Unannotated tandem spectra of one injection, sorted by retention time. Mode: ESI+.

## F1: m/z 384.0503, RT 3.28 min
177.113 [999] 199.127 [776] 243.150 [723] 221.142 [566] 265.165 [442] 133.086 [438] 155.100 [438] 309.186 [333] 163.072 [304] 381.211 [304] 381.226 [281] 222.027 [276] 102.069 [271] 122.043 [266] 124.078 [252] 234.148 [252] 239.143 [247] 354.172 [247]

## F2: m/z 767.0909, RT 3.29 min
499.193 [999] 258.083 [572] 232.072 [541] 343.092 [531] 546.822 [479] 306.096 [468] 331.652 [468] 691.173 [468] 765.271 [437] 248.139 [427] 287.054 [416] 397.233 [416] 379.209 [395] 324.027 [385] 691.043 [385] 764.290 [385] 596.970 [375] 687.203 [375]

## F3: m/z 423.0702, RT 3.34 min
417.238 [999] 414.766 [399] 417.743 [325] 406.246 [129] 181.047 [116] 133.087 [107] 406.741 [91] 243.164 [85] 188.110 [84] 221.144 [81] 415.251 [71] 415.773 [71] 276.152 [70] 349.187 [70] 223.058 [69] 373.211 [67] 122.067 [66] 305.157 [66]

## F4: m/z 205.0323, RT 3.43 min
189.146 [999] 163.075 [863] 144.991 [753] 161.003 [548] 177.192 [548] 179.129 [424]

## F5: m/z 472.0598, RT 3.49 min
199.125 [999] 177.115 [666] 221.138 [589] 265.164 [567] 287.172 [496] 133.089 [411] 239.141 [404] 243.148 [390] 155.104 [368] 461.251 [368] 135.106 [354] 254.137 [354] 309.192 [354] 339.215 [354] 372.232 [354] 250.146 [347] 298.165 [340] 400.987 [340]

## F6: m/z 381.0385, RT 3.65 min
379.199 [999] 155.099 [419] 221.145 [401] 94.014 [365] 326.066 [341] 349.194 [299] 146.093 [293] 199.127 [287] 177.115 [275] 363.305 [269] 341.127 [263] 133.088 [257] 344.092 [227] 345.200 [227] 338.204 [197] 379.384 [180] 359.926 [155] 342.801 [150]

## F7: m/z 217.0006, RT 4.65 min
207.074 [999] 215.053 [959] 131.007 [919] 195.864 [919] 97.992 [879] 199.013 [699] 177.956 [599] 215.085 [579] 171.009 [200]

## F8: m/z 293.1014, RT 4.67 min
160.135 [999] 140.109 [350] 273.218 [337] 261.081 [261] 230.986 [232] 248.001 [207] 151.147 [198] 235.136 [198] 227.962 [194] 291.166 [177] 135.002 [169] 287.351 [164] 236.141 [156] 123.041 [152] 250.213 [152] 161.895 [148] 194.005 [143] 136.003 [139]

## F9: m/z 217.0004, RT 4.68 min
208.006 [999] 215.095 [822] 215.170 [602] 141.962 [455] 167.087 [88]

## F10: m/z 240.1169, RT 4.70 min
95.091 [999] 194.011 [999] 222.096 [932] 210.126 [866] 173.118 [766] 183.176 [766] 107.051 [733] 193.114 [733] 221.048 [683] 133.086 [666]

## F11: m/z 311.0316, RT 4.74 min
309.202 [999] 232.070 [780] 309.165 [739] 309.129 [725] 257.192 [657] 205.870 [643] 251.130 [493] 113.095 [452] 248.983 [452] 151.125 [192] 171.827 [68]

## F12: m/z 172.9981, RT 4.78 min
132.011 [999] 166.021 [753] 115.976 [707] 171.095 [707] 154.968 [676] 146.970 [646] 130.013 [630] 130.043 [630] 154.136 [615] 170.978 [569] 115.039 [507]

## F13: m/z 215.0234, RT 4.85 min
105.058 [999] 143.005 [669] 144.082 [566] 198.118 [515] 174.990 [433] 198.056 [412] 213.131 [412] 213.024 [391] 130.059 [360] 175.106 [360] 195.987 [319] 158.012 [196] 213.157 [103]

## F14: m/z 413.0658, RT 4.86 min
385.186 [999] 303.321 [866] 107.967 [746] 139.951 [733] 411.343 [719] 283.016 [680] 239.212 [599] 195.138 [586] 227.137 [586] 301.134 [533] 350.166 [533] 151.110 [520] 352.213 [506] 393.325 [493] 410.313 [480] 411.230 [480] 249.043 [453] 359.258 [453]

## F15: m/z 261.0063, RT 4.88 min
131.007 [999] 239.147 [729] 244.996 [729] 201.110 [716] 249.115 [634] 188.971 [621] 220.929 [608] 146.999 [554] 223.055 [540] 228.877 [486] 259.085 [486] 219.014 [378] 259.124 [378] 105.073 [162] 110.059 [81]

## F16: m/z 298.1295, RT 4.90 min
257.249 [999] 280.265 [901] 123.070 [405] 275.141 [384] 210.118 [349] 263.250 [321] 253.250 [314] 173.160 [300] 275.190 [280] 278.249 [259] 128.992 [251] 258.256 [245] 239.095 [238] 262.253 [230] 252.269 [224] 109.936 [203] 248.246 [182] 197.192 [168]

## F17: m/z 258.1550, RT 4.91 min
193.139 [999] 126.832 [902] 173.105 [870] 239.126 [822] 236.995 [773] 221.036 [757] 147.079 [741] 185.050 [741] 247.128 [467] 173.147 [435] 256.261 [435] 241.062 [209]

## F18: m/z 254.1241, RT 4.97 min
137.075 [999] 219.096 [824] 120.025 [806] 195.099 [666] 209.121 [666] 154.156 [649] 225.239 [649] 195.928 [631] 196.001 [491] 215.115 [175] 155.193 [88]

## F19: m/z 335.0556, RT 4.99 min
333.204 [999] 319.001 [716] 333.164 [716] 278.099 [675] 251.079 [661] 316.280 [661] 239.089 [634] 298.275 [581] 263.001 [540] 135.000 [500] 292.148 [446] 276.972 [405] 237.028 [392]

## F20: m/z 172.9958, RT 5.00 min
132.008 [999] 165.125 [999] 130.009 [872] 118.028 [818] 154.968 [763] 171.066 [672] 135.975 [545] 158.959 [472]

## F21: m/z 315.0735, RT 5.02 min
313.195 [999] 292.093 [895] 274.088 [874] 299.142 [812] 120.079 [791] 221.030 [749] 313.152 [708] 281.281 [520] 135.000 [271]

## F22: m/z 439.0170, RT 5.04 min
436.270 [999] 374.108 [626] 279.069 [614] 389.962 [577] 372.885 [554] 427.728 [554] 360.172 [542] 285.129 [529] 380.894 [529] 371.215 [517] 437.234 [517] 194.080 [505] 283.167 [481] 437.204 [469] 378.970 [457] 200.915 [445] 437.279 [433] 227.161 [421]

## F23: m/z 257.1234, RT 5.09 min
197.242 [999] 168.076 [909] 129.069 [775] 197.077 [701] 103.076 [566] 197.153 [566] 223.177 [566] 255.043 [566] 147.122 [536] 201.096 [507] 184.988 [432] 199.932 [343] 227.245 [343] 177.187 [268] 177.964 [268] 95.087 [224]

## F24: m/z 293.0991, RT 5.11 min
160.136 [999] 142.124 [487] 274.220 [389] 133.985 [261] 175.088 [241] 291.193 [217] 203.033 [202] 137.050 [197] 151.112 [192] 235.957 [182] 273.216 [182] 108.866 [177] 275.223 [177] 275.167 [172] 277.141 [167] 236.973 [138] 87.957 [128] 241.062 [118]

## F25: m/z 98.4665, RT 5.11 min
97.034 [999] 98.059 [999] 98.799 [837]

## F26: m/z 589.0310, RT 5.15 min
397.221 [999] 213.118 [982] 117.091 [866] 153.130 [849] 265.162 [816] 343.156 [816] 124.081 [799] 242.148 [799] 454.067 [782] 587.369 [782] 227.129 [766] 264.155 [766] 526.503 [766] 164.928 [749] 383.207 [749] 361.215 [733] 412.243 [733] 125.098 [699]

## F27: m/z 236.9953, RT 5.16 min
105.041 [999] 196.076 [717] 202.982 [627] 133.113 [602] 135.095 [563] 161.094 [563] 165.099 [512] 194.005 [512] 105.954 [487] 235.203 [448] 221.027 [423] 170.030 [320]

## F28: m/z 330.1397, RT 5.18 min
294.282 [999] 312.293 [174] 264.267 [167] 211.211 [164] 295.280 [146] 261.130 [82] 106.067 [79] 271.194 [75] 256.000 [74] 228.064 [69] 294.193 [69] 328.291 [68] 277.251 [64] 107.074 [62] 266.274 [62] 211.172 [60] 314.280 [60] 228.230 [58]

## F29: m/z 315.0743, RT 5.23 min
296.902 [999] 130.998 [978] 173.066 [978] 297.235 [978] 165.138 [936] 301.691 [936] 221.030 [915] 266.976 [915] 300.258 [915] 106.041 [832] 139.091 [791] 280.241 [791] 221.187 [770] 260.140 [770] 313.213 [749] 299.261 [728] 313.241 [666] 295.060 [645]

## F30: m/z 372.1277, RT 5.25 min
253.218 [999] 99.057 [372] 317.226 [365] 328.190 [310] 149.826 [303] 158.876 [303] 353.238 [296] 257.825 [276] 367.700 [276] 255.256 [262] 355.238 [262] 369.305 [262] 254.253 [255] 146.086 [234] 264.145 [220] 272.993 [220] 254.277 [214] 355.155 [207]

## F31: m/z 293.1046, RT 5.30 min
160.134 [999] 153.098 [228] 161.134 [170] 249.181 [166] 140.109 [162] 209.158 [162] 274.234 [158] 240.013 [150] 197.156 [147] 271.279 [147] 155.032 [143] 194.138 [123] 221.119 [112] 77.085 [89]

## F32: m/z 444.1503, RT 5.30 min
442.347 [999] 271.246 [370] 203.076 [349] 381.209 [349] 435.143 [349] 352.004 [322] 351.280 [315] 323.262 [301] 174.028 [294] 107.088 [280] 209.049 [260] 305.178 [260] 384.273 [260] 327.120 [246] 351.818 [246] 357.052 [233] 373.958 [233] 394.308 [233]

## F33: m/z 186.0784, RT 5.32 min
128.109 [999] 128.985 [568] 127.986 [350] 183.926 [293] 123.052 [287] 114.098 [258] 142.127 [218] 143.996 [195] 128.949 [132]

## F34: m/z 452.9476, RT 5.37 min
303.144 [999] 433.352 [943] 159.082 [925] 227.038 [925] 334.828 [832] 223.981 [795] 211.106 [740] 371.227 [721] 290.993 [684] 450.364 [684] 344.872 [666] 336.195 [629] 361.098 [629] 450.305 [629] 344.163 [610] 203.141 [555] 307.875 [555] 451.310 [555]

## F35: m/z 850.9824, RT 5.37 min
437.195 [999] 438.201 [558] 523.207 [264] 438.236 [259] 390.953 [249] 787.446 [243] 804.192 [243] 354.923 [223] 748.155 [223] 670.902 [218] 847.353 [213] 361.249 [208] 221.077 [203] 812.884 [203] 604.890 [198] 800.984 [198] 849.480 [188] 736.438 [183]

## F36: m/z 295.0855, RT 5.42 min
160.134 [999] 293.248 [586] 175.151 [240] 257.251 [189] 261.223 [184] 205.117 [168] 139.110 [158] 161.157 [46] 141.986 [31]

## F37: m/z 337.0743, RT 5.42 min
335.221 [999] 297.108 [449] 277.181 [423] 229.974 [415] 213.041 [406] 275.160 [364] 292.026 [364] 296.114 [356] 244.992 [347] 279.076 [347] 335.152 [339] 244.924 [262] 335.180 [229] 297.132 [195] 87.028 [127] 279.915 [51] 221.761 [42]

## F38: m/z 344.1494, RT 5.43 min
308.295 [999] 326.304 [880] 278.280 [559] 309.297 [519] 153.201 [339] 251.212 [339] 177.111 [333] 287.969 [322] 97.104 [316] 283.904 [305] 327.314 [288] 164.073 [271] 199.122 [271] 258.004 [271] 225.212 [265] 307.285 [260] 341.253 [254] 211.215 [243]

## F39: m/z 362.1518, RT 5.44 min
245.096 [999] 135.007 [979] 276.198 [979] 353.182 [865] 207.180 [845] 360.149 [845] 172.980 [692] 276.129 [673] 323.087 [653] 218.964 [634] 344.307 [250] 101.025 [96]

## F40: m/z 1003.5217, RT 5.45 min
943.982 [999] 359.036 [584] 874.398 [509] 976.129 [490] 183.098 [481] 317.978 [481] 633.851 [462] 785.655 [462] 818.642 [462] 817.816 [434] 961.437 [424] 953.856 [405] 986.590 [405] 967.982 [396] 407.248 [386] 658.215 [386] 852.796 [386] 914.540 [377]

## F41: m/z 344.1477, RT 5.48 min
308.293 [999] 309.296 [455] 278.289 [257] 210.158 [211] 93.054 [202] 302.185 [194] 276.261 [190] 223.210 [185] 328.312 [185] 268.259 [181] 138.140 [164] 236.104 [156] 223.094 [148] 285.059 [143] 300.941 [143] 285.254 [139] 326.304 [139] 242.241 [135]

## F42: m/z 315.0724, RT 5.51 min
313.320 [999] 268.267 [711] 271.217 [567] 313.235 [500] 255.230 [461] 137.983 [452] 312.955 [423] 111.118 [404] 300.268 [404] 278.226 [394] 281.244 [394] 220.938 [384] 270.264 [384] 295.118 [375] 240.747 [356] 299.255 [346] 272.999 [308] 279.858 [298]

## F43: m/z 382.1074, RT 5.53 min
380.300 [999] 304.994 [810] 322.272 [810] 365.247 [783] 107.088 [769] 83.111 [688] 247.015 [661] 132.103 [648] 322.172 [634] 263.253 [607] 193.136 [580] 214.910 [553] 363.162 [540] 199.024 [526] 213.896 [526] 257.128 [526] 112.970 [513] 306.978 [500]

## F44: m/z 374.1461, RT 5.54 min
255.235 [999] 256.246 [331] 331.113 [264] 311.162 [233] 342.246 [217] 219.096 [212] 200.134 [207] 270.928 [207] 256.223 [202] 328.954 [202] 202.823 [197] 315.124 [191] 95.087 [186] 271.249 [186] 345.175 [181] 267.152 [171] 374.147 [166] 289.166 [160]

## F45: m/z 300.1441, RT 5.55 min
282.281 [999] 283.282 [274] 252.268 [162] 253.273 [84] 257.251 [81] 259.216 [57] 127.150 [53] 284.288 [53] 121.102 [52] 198.858 [52] 82.912 [50] 264.271 [45] 281.899 [45] 151.147 [45] 208.908 [44] 211.207 [43] 218.105 [42] 164.859 [41]

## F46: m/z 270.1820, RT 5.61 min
228.056 [999] 158.956 [963] 230.949 [908] 147.990 [872] 195.024 [799] 159.197 [726] 228.124 [708] 176.970 [690] 229.974 [690] 251.196 [672] 253.903 [599] 255.144 [581] 109.101 [418] 266.826 [236] 205.134 [109]

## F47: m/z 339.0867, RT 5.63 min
337.103 [999] 122.894 [170] 257.307 [138] 143.078 [102] 321.158 [92] 93.072 [90] 323.208 [90] 299.174 [87] 305.108 [87] 222.972 [70] 335.239 [56] 300.175 [34]

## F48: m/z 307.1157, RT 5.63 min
305.165 [999] 131.005 [982] 194.077 [982] 197.981 [913] 289.203 [913] 305.133 [878] 289.159 [844] 305.211 [844] 184.066 [741] 139.006 [672] 292.185 [620] 256.182 [568] 198.990 [534] 266.206 [517] 212.847 [482] 305.242 [482] 305.109 [431] 287.280 [379]

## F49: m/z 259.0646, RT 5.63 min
257.096 [999] 103.056 [378] 107.084 [378] 89.936 [360] 257.250 [324] 257.301 [270] 249.188 [90] 146.054 [45]

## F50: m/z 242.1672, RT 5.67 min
130.984 [999] 197.195 [830] 199.119 [576] 140.027 [474] 226.190 [406] 172.187 [186] 180.073 [85] 212.261 [85]

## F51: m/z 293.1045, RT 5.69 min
160.135 [999] 291.162 [283] 273.213 [249] 142.128 [224] 161.133 [194] 123.048 [149] 125.096 [144] 223.168 [129] 291.203 [129] 274.217 [55]

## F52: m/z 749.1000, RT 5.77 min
679.153 [999] 720.309 [924] 747.583 [832] 286.714 [817] 367.284 [802] 711.480 [787] 225.173 [742] 678.127 [711] 504.057 [696] 731.876 [696] 243.152 [651] 745.489 [651] 177.108 [636] 133.090 [621] 655.231 [621] 586.361 [605] 363.177 [590] 664.545 [590]

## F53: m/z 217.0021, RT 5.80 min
175.111 [999] 102.018 [849] 129.993 [832] 99.019 [699]

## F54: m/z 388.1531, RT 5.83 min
269.246 [999] 270.250 [278] 386.324 [224] 303.709 [181] 116.958 [155] 195.127 [143] 362.418 [140] 137.140 [132] 135.002 [130] 271.134 [130] 324.128 [127] 230.789 [125] 343.089 [120] 131.050 [115] 161.855 [115] 360.217 [107] 131.000 [104] 149.026 [102]

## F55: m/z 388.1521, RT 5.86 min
269.248 [999] 270.255 [752] 94.009 [321] 205.200 [290] 305.115 [284] 328.904 [284] 94.073 [278] 96.982 [278] 211.241 [278] 327.285 [278] 370.267 [271] 258.176 [265] 157.952 [247] 175.114 [247] 368.972 [247] 107.971 [234] 149.026 [234] 373.246 [234]

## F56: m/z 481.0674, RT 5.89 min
243.155 [999] 417.707 [693] 265.166 [581] 479.310 [550] 132.987 [540] 166.981 [520] 381.935 [489] 165.093 [469] 297.186 [469] 370.981 [469] 418.244 [469] 409.270 [449] 479.370 [449] 443.280 [428] 441.313 [418] 479.259 [418] 365.034 [408] 339.204 [398]

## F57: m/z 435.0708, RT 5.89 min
132.987 [999] 302.192 [901] 381.197 [862] 424.740 [862] 369.220 [823] 417.256 [803] 99.083 [783] 182.041 [764] 267.848 [685] 345.220 [685] 433.262 [685] 375.256 [666] 412.222 [646] 328.183 [588] 349.009 [411] 280.174 [255] 391.137 [215] 239.264 [98]

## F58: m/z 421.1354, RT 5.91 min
296.293 [999] 126.053 [756] 296.162 [437] 363.333 [437] 176.026 [428] 310.689 [428] 360.153 [428] 318.281 [420] 394.454 [420] 359.225 [403] 126.167 [395] 418.326 [395] 364.346 [378] 297.304 [353] 318.216 [353] 327.873 [353] 407.714 [353] 419.201 [353]

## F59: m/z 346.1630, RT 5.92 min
142.021 [999] 316.146 [874] 323.151 [856] 289.165 [803] 320.848 [803] 302.975 [732] 254.166 [660] 310.303 [660] 305.112 [535] 227.065 [517] 289.216 [428] 290.351 [285]

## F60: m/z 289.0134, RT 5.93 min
233.098 [999] 219.155 [490] 91.055 [472] 174.010 [454] 273.215 [445] 145.102 [427] 287.189 [400] 222.791 [372] 287.109 [372] 287.135 [363] 270.827 [327] 277.761 [45]

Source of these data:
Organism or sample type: Homo sapiens
Acquired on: maXis
Preparation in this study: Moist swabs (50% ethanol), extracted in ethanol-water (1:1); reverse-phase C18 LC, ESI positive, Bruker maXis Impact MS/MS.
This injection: material: skin swab; clinical group: healthy; method: electrospray ionization (positive), C18 reverse phase, maXis Impact; extract: ethanol-water (1:1)
Title: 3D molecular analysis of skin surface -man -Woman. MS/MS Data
